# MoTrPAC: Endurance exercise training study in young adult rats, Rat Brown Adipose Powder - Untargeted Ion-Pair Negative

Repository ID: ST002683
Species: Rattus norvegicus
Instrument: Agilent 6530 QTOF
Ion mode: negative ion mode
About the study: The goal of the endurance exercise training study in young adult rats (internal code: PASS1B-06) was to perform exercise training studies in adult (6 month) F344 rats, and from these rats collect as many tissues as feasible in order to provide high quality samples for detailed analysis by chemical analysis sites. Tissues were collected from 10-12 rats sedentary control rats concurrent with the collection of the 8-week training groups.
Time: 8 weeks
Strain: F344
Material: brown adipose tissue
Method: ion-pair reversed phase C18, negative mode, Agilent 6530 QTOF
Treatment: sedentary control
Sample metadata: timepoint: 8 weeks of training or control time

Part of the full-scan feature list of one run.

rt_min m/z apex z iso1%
15.25 382.255 1.4e4 - -
15.25 469.284 1.3e4 - -
15.25 924.372 1.1e4 1 42
15.25 753.292 9.8e3 - -
15.25 687.384 8.2e3 1 35
15.25 1045.665 5.8e3 - -
15.25 999.639 5.1e3 - -
15.25 375.250 4.2e3 - -
15.25 528.474 3.9e3 - -
15.25 662.369 3.8e3 1 43
15.25 398.328 3.3e3 - -
15.25 684.410 3.2e3 - -
15.25 433.271 2.7e3 - -
15.26 513.311 9.4e3 1 26
15.26 1019.651 8.4e3 1 41
15.26 622.234 7.9e3 1 34
15.26 796.550 7.5e3 1 53
15.26 798.563 4.8e3 - -
15.26 1163.648 4.7e3 - -
15.26 931.578 4.6e3 - -
15.26 707.211 3.9e3 - -
15.26 521.308 3.1e3 - -
15.26 1102.670 2.9e3 1 77
15.26 352.244 2.8e3 - -
15.26 1041.634 2.4e3 1 59
15.28 1032.589 1.3e4 1 48
15.28 534.282 1.3e4 - -
15.28 359.220 1.3e4 - -
15.28 528.311 9.9e3 - -
15.28 905.565 8.4e3 1 44
15.28 1117.568 4.8e3 1 44
15.28 1075.693 4.1e3 - -
15.28 601.362 3.9e3 - -
15.28 1076.676 3.1e3 - -
15.28 645.388 2.8e3 1 48
15.28 577.423 2.6e3 - -
15.28 821.517 2.4e3 - -
15.30 382.295 9.5e3 - -
15.30 540.331 9.2e3 1 36
15.30 515.275 6.7e3 - -
